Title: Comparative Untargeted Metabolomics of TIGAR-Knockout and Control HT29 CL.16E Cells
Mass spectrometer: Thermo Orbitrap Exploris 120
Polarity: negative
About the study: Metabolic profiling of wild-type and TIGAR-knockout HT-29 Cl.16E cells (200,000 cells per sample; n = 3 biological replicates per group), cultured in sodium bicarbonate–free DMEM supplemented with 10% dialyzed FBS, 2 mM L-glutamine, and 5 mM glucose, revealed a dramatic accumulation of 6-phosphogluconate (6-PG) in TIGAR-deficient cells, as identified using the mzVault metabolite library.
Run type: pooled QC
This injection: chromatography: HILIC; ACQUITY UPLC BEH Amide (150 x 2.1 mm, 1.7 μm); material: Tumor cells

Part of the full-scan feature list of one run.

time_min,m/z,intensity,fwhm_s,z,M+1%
1.72,815.5195,6.9e5,22,-,-
1.72,239.1038,5.5e5,10,-,-
1.72,797.4828,4.3e5,24,-,-
1.74,537.2683,1.9e6,12,1,25
1.74,973.5874,5.7e5,25,-,-
1.75,621.2895,6.3e5,16,1,30
1.75,312.1721,8.4e5,67,-,-
1.77,171.8317,6.5e5,2,-,-
1.77,814.5164,1.5e6,23,-,-
1.77,709.3420,6.6e5,14,-,-
1.77,345.1831,8.3e5,4,-,-
1.77,445.1138,4.5e5,3,-,-
1.78,309.2072,3.4e6,4,1,20
1.79,582.2981,1.2e6,12,-,-
1.79,171.8317,6.4e5,2,-,-
1.79,167.8367,1.7e6,2,-,-
1.79,583.2910,1.4e6,12,-,-
1.79,465.2800,6.9e5,25,-,-
1.81,581.2948,4.6e6,12,-,-
1.81,129.0557,2.0e6,16,1,8
1.81,635.1216,1.4e6,96,-,-
1.81,600.5324,1.0e6,84,-,-
1.81,171.8315,6.3e5,2,-,-
1.82,253.1446,2.5e6,2,1,14
1.82,209.1547,1.9e6,2,1,14
1.82,295.2279,5.5e5,9,-,-
1.82,827.1591,6.4e5,89,-,-
1.83,87.0087,1.3e6,5,-,-
1.83,297.2436,7.4e5,3,-,-
1.83,171.8318,6.4e5,2,-,-
1.83,339.2169,5.2e5,4,-,-
1.83,114.9363,2.4e6,20,-,-
1.83,665.3160,6.4e5,29,-,-
1.84,509.2884,3.8e6,2,1,32
1.84,343.2482,3.6e6,2,1,21
1.84,377.2094,2.4e6,3,1,22
1.84,167.8367,1.9e6,3,-,-
1.84,379.2250,1.7e6,2,1,19
1.84,315.2541,7.3e5,2,-,-
1.84,398.0335,6.1e5,3,-,-
1.84,307.1915,5.2e5,2,-,-
1.84,507.2728,8.0e5,2,1,30
1.86,481.2570,7.5e5,2,1,26
1.86,332.0364,6.4e5,2,-,-
1.87,134.8947,3.0e6,8,-,-
1.87,123.9021,2.7e6,12,-,-
1.87,619.3367,1.6e6,2,1,41
1.87,347.1987,1.2e6,2,1,23
1.87,171.8318,7.0e5,4,-,-
1.88,327.2178,8.7e5,3,1,23
1.91,818.5482,2.0e6,18,1,54
1.91,820.5646,1.9e6,22,1,50
1.91,554.2890,9.8e5,11,-,-
1.91,816.5336,8.5e5,28,1,67
1.91,314.2419,1.1e6,4,-,-
1.91,74.3723,6.7e5,5,-,-
1.92,792.5320,4.2e6,11,-,-
1.92,795.5513,1.2e6,11,-,-
1.92,165.8373,7.1e5,14,-,-
1.92,753.3681,5.6e5,12,-,-
1.94,794.5471,2.4e6,12,-,-
1.94,793.5353,1.9e6,11,-,-
1.94,796.5440,9.6e5,11,1,45
1.94,794.5287,9.5e5,12,1,52
1.94,528.2731,4.6e5,8,-,-
1.95,715.3694,5.0e6,7,1,38
1.95,790.5163,1.1e6,10,1,41
1.95,171.8318,8.7e5,10,-,-
1.95,134.8947,3.5e6,3,-,-
1.95,114.9363,1.2e6,3,-,-
1.95,163.8403,8.8e5,14,-,-
1.95,164.8396,4.6e5,3,-,-
1.95,79.2641,7.7e5,6,-,-
1.95,797.3944,4.4e5,11,-,-
1.96,493.2419,5.0e5,3,-,-
1.97,780.5320,4.3e5,10,-,-
1.98,134.8947,3.3e6,25,-,-
1.98,761.4022,4.9e5,5,-,-
1.98,506.2887,4.4e5,8,-,-
1.98,759.3957,5.0e6,9,-,-
1.98,84.1560,7.8e5,6,-,-
2.00,766.5163,2.5e6,13,-,-
2.00,537.2683,2.0e6,3,1,28
2.01,760.3997,1.7e6,10,-,-
2.01,114.9363,1.1e6,2,-,-
2.01,764.5006,8.1e5,14,1,54
2.01,769.5160,4.1e5,12,-,-
2.02,277.0961,3.6e6,4,1,13
2.02,767.5196,1.2e6,12,-,-
2.02,768.5117,8.4e5,14,-,-
2.04,241.1194,5.6e5,4,-,-
2.04,581.2948,4.9e6,4,1,27
2.04,89.0479,5.4e5,9,-,-
2.05,96.9698,2.2e6,57,-,-
2.05,167.8367,2.5e6,19,-,-
2.05,804.4261,1.7e6,11,1,29
2.05,583.2910,1.6e6,4,1,31
2.06,114.9363,1.3e6,3,-,-
2.06,349.1052,6.2e5,6,-,-
2.09,171.8317,7.7e5,3,-,-
2.10,114.9363,1.3e6,2,-,-
2.12,137.9867,1.8e6,9,-,-
2.13,324.2312,7.3e5,6,-,-
2.13,892.4789,8.8e5,14,-,-
2.16,74.3723,6.3e5,4,-,-
2.16,171.8317,7.1e5,3,-,-
2.16,740.5006,4.4e5,14,-,-
2.18,171.8317,6.6e5,2,-,-
2.19,738.4849,4.9e5,14,-,-
2.19,665.3159,4.2e5,25,-,-
2.20,621.2895,4.1e5,18,-,-
2.21,933.5043,3.2e6,14,1,47
2.21,79.2641,7.9e5,4,-,-
2.21,171.8317,7.5e5,2,-,-
2.22,114.9363,1.4e6,7,-,-
2.24,936.5051,5.5e5,11,1,35
2.24,842.5491,1.1e6,17,-,-
2.25,840.5316,1.3e6,14,1,55
2.25,114.9363,1.4e6,2,-,-
2.25,171.8318,7.6e5,4,-,-
2.28,114.9363,2.0e6,4,-,-
2.28,115.0401,1.4e6,11,-,-
2.28,84.1560,7.7e5,5,-,-
2.28,376.2264,5.7e5,19,-,-
2.30,167.8367,2.1e6,8,-,-
2.30,349.1052,6.1e5,7,-,-
2.30,843.5518,5.6e5,17,-,-
2.30,977.5302,1.6e6,16,-,-
2.31,627.5608,8.0e5,80,-,-
2.31,171.8316,7.4e5,4,-,-
2.31,979.5287,7.2e5,11,-,-
2.32,160.9114,5.7e5,54,-,-
2.32,88.0040,4.7e5,9,-,-
2.32,978.5338,7.8e5,15,-,-
2.34,816.5337,1.1e6,18,-,-
2.34,844.5636,4.7e5,18,-,-
2.35,89.0479,6.0e5,5,-,-
2.35,552.6593,4.2e5,5,-,-
2.36,119.9761,2.3e6,6,-,-
2.37,171.8317,7.1e5,3,-,-
2.38,377.2213,1.7e6,35,-,-
2.38,814.5164,1.5e6,15,-,-
2.38,816.5123,4.4e5,10,-,-
2.38,1021.5564,6.6e5,18,1,60
2.38,785.1725,5.8e5,29,-,-
2.38,817.5363,5.7e5,16,-,-
2.40,613.4605,1.1e6,38,-,-
2.40,815.5194,7.3e5,14,-,-
2.41,571.1092,1.3e6,61,-,-
2.41,80.9652,4.4e5,5,-,-
2.41,171.8318,8.3e5,2,-,-
2.42,158.9118,6.0e5,55,-,-
2.43,171.8315,7.5e5,1,-,-
2.43,573.1061,4.1e5,50,-,-
2.44,601.5249,8.8e5,85,-,-
2.44,93.9397,4.3e5,5,-,-
2.44,463.2829,2.0e6,46,-,-
2.44,818.5483,1.9e6,16,-,-
2.44,593.1302,1.9e6,35,-,-
2.44,820.5646,1.8e6,18,1,54
2.44,572.5011,1.1e6,54,-,-
2.45,709.3419,4.3e5,24,-,-
2.46,507.0965,6.3e5,55,-,-
2.46,819.5511,9.4e5,16,-,-
2.47,885.5350,6.4e5,44,-,-
2.48,160.8680,1.3e6,15,-,-
2.48,171.8317,9.1e5,3,-,-
2.48,124.9914,7.6e5,6,-,-
2.48,614.0963,4.3e5,49,-,-
2.48,918.0097,4.3e5,5,-,-
2.48,820.5438,4.2e5,12,1,63
2.50,158.8709,2.4e6,13,-,-
2.50,149.9052,6.7e5,10,-,-
2.50,136.8632,5.5e5,9,-,-
2.50,746.5131,4.3e5,11,-,-
2.50,464.2864,5.6e5,41,-,-
2.51,611.0963,4.0e6,83,-,-
2.51,890.4818,2.4e6,6,1,83
2.51,782.3401,4.4e5,28,-,-
2.52,212.8348,4.3e5,9,-,-
2.53,162.8664,6.5e5,13,-,-
2.53,160.8692,5.6e5,10,-,-
2.55,221.8005,5.6e5,8,-,-
2.55,122.9758,3.5e6,13,-,-
2.55,594.1336,7.3e5,29,-,-
2.55,166.0179,5.2e5,50,-,-
2.56,171.8318,1.0e6,6,-,-
2.56,554.2890,6.6e5,14,1,34
2.57,297.2436,5.0e5,15,-,-
2.57,167.8367,2.7e6,14,-,-
2.57,223.7985,5.4e5,8,-,-
2.58,293.1754,8.1e5,25,-,-
2.58,515.9923,4.2e5,23,-,-
2.58,676.9994,4.1e5,15,-,-
2.59,933.5044,4.1e6,6,-,-
2.59,309.2072,2.2e6,27,-,-
2.59,794.5288,9.0e5,12,1,51
2.59,345.1831,8.0e5,22,-,-
2.59,748.5289,5.0e5,9,-,-
2.59,794.5476,2.2e6,16,1,49
2.59,793.5354,1.6e6,14,-,-
2.59,790.5163,8.4e5,13,-,-
2.59,614.4639,5.4e5,36,-,-
2.60,341.2326,4.1e6,18,-,-
2.60,934.5077,1.9e6,5,1,75
2.60,343.2483,1.6e6,13,-,-
2.60,253.1446,1.3e6,13,-,-
2.60,379.2250,9.1e5,15,1,24
2.60,379.2066,5.1e5,14,-,-
2.61,409.3108,5.2e5,25,-,-
2.61,377.2094,1.5e6,16,-,-
2.61,209.1547,9.5e5,12,-,-
2.61,342.2360,8.7e5,15,-,-
2.62,792.5320,3.4e6,16,-,-
2.62,918.0098,4.5e5,5,-,-
2.63,310.2105,5.0e5,26,-,-
2.63,783.5053,4.1e5,4,-,-
2.64,791.5196,5.1e5,9,-,-
2.64,641.6633,4.3e5,4,-,-
2.66,135.9451,6.0e5,37,-,-
2.66,839.5043,4.6e5,12,-,-
2.66,780.5321,4.1e5,12,-,-
2.66,695.9984,1.0e6,2,-,-
2.66,498.3246,6.1e5,6,-,-
2.67,731.3340,5.1e5,21,-,-
2.68,977.5302,1.8e6,6,1,42
2.69,766.5163,2.6e6,12,1,47
2.69,171.8318,9.6e5,8,-,-
2.69,764.5234,5.1e5,5,1,53
2.69,88.0040,1.5e6,6,-,-
2.69,764.5004,8.1e5,13,1,46
2.69,349.1960,4.6e5,19,-,-
2.69,835.3434,8.6e5,30,-,-
2.69,659.9973,4.1e5,18,-,-
2.70,768.5117,8.6e5,10,1,46
2.70,312.2262,8.5e5,19,-,-
2.70,762.5076,6.4e5,4,1,41
2.70,676.3335,4.4e5,4,-,-
2.70,517.9889,4.2e5,5,-,-
2.71,785.6686,4.8e5,18,-,-
2.71,802.6707,4.2e5,6,-,-
2.71,87.9726,1.1e6,43,-,-
2.71,327.0673,4.7e5,30,-,-
2.71,932.7587,4.4e5,5,2,73
2.72,140.9759,1.6e6,53,-,-
2.72,171.8318,1.1e6,3,-,-
2.72,136.8632,5.3e5,12,-,-
2.72,878.2571,4.4e5,5,-,-
2.72,697.9955,4.1e5,7,-,-
2.73,213.0172,1.1e6,14,-,-
2.73,215.0142,4.5e5,11,-,-
2.73,167.8367,2.9e6,4,-,-
2.73,694.6671,1.5e6,31,-,-
2.73,943.7622,4.1e5,16,-,-
2.73,1021.5563,7.7e5,6,-,-
2.73,870.6790,5.9e5,6,-,-
2.73,944.6781,5.5e5,15,-,-
2.74,731.9998,6.2e5,9,-,-
2.74,167.8367,2.8e6,2,-,-
2.74,347.1987,1.3e6,19,-,-
2.74,977.3508,6.2e5,15,-,-
2.74,765.3383,5.9e5,14,-,-
2.75,944.0124,1.5e6,24,-,-
2.75,836.6747,1.4e6,36,-,-
2.75,933.1885,1.3e6,2,1,58
2.75,696.6641,1.0e6,15,-,-
2.75,193.9791,8.8e5,52,-,-
2.75,931.7606,6.5e5,4,-,-
2.75,658.6658,6.2e5,11,-,-
2.75,311.2229,4.1e6,24,-,-
2.75,730.6686,5.5e5,6,-,-
2.76,375.2243,4.8e6,24,1,10
2.76,110.0248,1.3e6,10,-,-
2.76,980.6792,1.1e6,29,-,-
2.76,89.9696,8.2e5,40,-,-
2.76,144.9700,6.4e5,34,-,-
2.76,767.3352,6.0e5,12,-,-
2.76,391.0696,5.0e5,6,-,-
2.76,128.0353,1.6e6,13,-,-
2.76,837.0077,1.1e6,34,-,-
2.76,873.3416,9.8e5,32,-,-
2.76,784.3372,7.4e5,18,-,-
2.76,738.4849,5.7e5,9,1,46
2.76,659.9974,5.6e5,3,-,-
2.76,925.0131,4.4e5,12,-,-
2.77,943.3468,5.2e5,18,-,-
2.77,904.7591,4.5e5,6,-,-
2.77,945.0111,1.1e6,23,-,-
2.77,874.0073,9.7e5,28,-,-
2.77,942.0154,7.6e5,6,-,-
2.77,802.0047,5.0e5,21,-,-
2.77,125.9464,4.5e5,38,-,-
2.77,164.8396,4.2e5,4,-,-
2.78,839.0054,9.9e5,24,-,-
2.78,891.0087,5.3e5,17,-,-
2.78,195.9761,1.1e6,59,-,-
2.78,694.0014,1.1e6,33,-,-
2.78,693.3358,9.3e5,18,-,-
2.78,1014.6833,5.3e5,20,-,-
2.78,948.0063,4.9e5,7,-,-
2.78,353.2270,4.6e5,5,-,-
2.78,768.0011,4.6e5,10,-,-
2.78,164.8394,4.6e5,2,-,-
2.78,801.3391,4.1e5,10,-,-
2.78,800.6733,4.1e5,14,-,-
2.79,142.9729,1.6e6,48,-,-
2.79,982.0107,1.0e6,11,-,-
2.79,943.5132,1.0e6,19,-,-
2.79,926.3450,6.0e5,6,-,-
2.79,551.9935,5.2e5,9,-,-
2.79,802.6704,4.8e5,8,-,-
2.80,891.5085,4.6e5,6,-,-
2.80,315.2541,3.2e6,7,1,22
2.80,351.2300,1.3e6,6,1,20
2.80,978.0163,8.1e5,22,-,-
2.80,136.8632,6.7e5,3,-,-
2.80,925.6792,5.2e5,10,-,-
2.80,500.3216,4.8e5,12,-,-
2.80,551.3272,4.2e5,4,-,-
2.81,839.3374,9.6e5,26,-,-
2.81,740.5002,7.3e5,6,-,-
2.81,783.6716,6.5e5,11,-,-
2.81,983.3422,5.6e5,3,-,-
2.81,641.6633,4.3e5,6,-,-
2.81,167.8367,3.5e6,1,-,-
2.81,931.2614,6.0e5,2,1,94
2.81,1017.3461,5.9e5,18,-,-
2.81,930.2624,4.6e5,2,-,-
2.81,315.2456,4.4e5,14,-,-
2.82,785.0030,8.5e5,22,-,-
2.82,834.6774,5.9e5,12,-,-
2.82,164.8395,5.0e5,3,-,-
2.82,929.0084,4.2e5,8,-,-
2.82,836.5081,8.4e5,10,-,-
2.82,697.3297,6.8e5,11,-,-
2.83,167.8367,3.2e6,1,-,-
2.83,981.3450,1.1e6,19,-,-
2.83,979.3478,1.1e6,24,-,-
2.83,875.3389,7.7e5,8,-,-
2.83,1016.6802,5.2e5,18,-,-
2.83,1018.0118,5.0e5,10,-,-
2.83,677.6649,4.9e5,18,-,-
2.83,783.0060,8.0e5,27,1,61
2.83,839.5046,4.9e5,10,-,-
2.83,834.0121,4.8e5,10,-,-
2.84,838.0061,2.2e6,42,-,-
2.84,136.8632,9.7e5,2,-,-
2.84,942.5147,6.6e5,7,-,-
2.84,1015.3489,6.1e5,6,-,-
2.84,927.0103,5.8e5,2,-,-
2.84,197.9732,5.7e5,54,-,-
2.84,499.6558,5.5e5,26,-,-
2.84,764.6723,4.5e5,6,-,-
2.84,944.5118,1.4e6,8,-,-
2.84,946.0096,1.1e6,20,2,73
2.84,695.3327,1.1e6,28,-,-
2.84,982.6765,6.9e5,27,-,-
2.84,228.0247,6.7e5,5,-,-
2.84,1016.0149,6.3e5,5,-,-
2.84,766.6694,6.0e5,11,-,-
2.85,314.2419,4.1e6,16,-,-
2.85,838.5054,7.4e5,19,-,-
2.85,393.2043,4.9e5,10,-,-
2.85,137.9867,2.1e6,4,-,-
2.85,980.0136,1.2e6,28,-,-
2.85,692.6700,6.3e5,18,-,-
2.85,168.0666,6.0e5,13,-,-
2.85,123.9493,4.3e5,41,-,-
2.86,741.1463,2.2e6,2,1,35
2.86,944.2612,5.1e5,9,-,-
2.86,928.3415,4.7e5,6,-,-
2.86,587.3291,4.3e5,11,-,-
2.86,1034.3483,4.1e5,5,-,-
2.86,351.2115,2.0e6,14,1,22
2.86,226.0277,1.7e6,5,1,12
2.86,836.0091,1.7e6,22,-,-
2.86,357.2275,1.5e6,14,-,-
2.86,350.2177,1.2e6,12,-,-
2.86,943.0140,8.9e5,15,-,-
2.86,164.8395,5.9e5,2,-,-
2.86,498.9903,5.4e5,6,-,-
2.87,1033.6823,4.4e5,11,-,-
2.87,837.3403,1.4e6,38,-,-
2.87,1049.3532,6.0e5,2,-,-
2.87,944.7606,4.2e5,10,-,-
2.87,87.0087,2.8e6,4,-,-
2.87,838.6716,1.2e6,35,-,-
2.87,945.5103,1.1e6,24,-,-
2.87,840.6688,7.1e5,4,-,-
2.87,871.3445,6.8e5,11,-,-
2.87,766.0036,5.7e5,11,-,-
2.87,841.0023,4.2e5,22,3,83
2.88,70.9461,1.9e6,35,-,-
2.88,930.7617,6.0e5,3,-,-
2.88,837.5067,1.1e6,14,-,-
2.88,84.0455,5.5e5,4,-,-
2.89,72.9431,1.3e6,36,-,-
2.89,874.6730,9.4e5,31,-,-
2.89,840.0033,1.2e6,18,-,-
2.89,872.6758,1.1e6,19,-,-
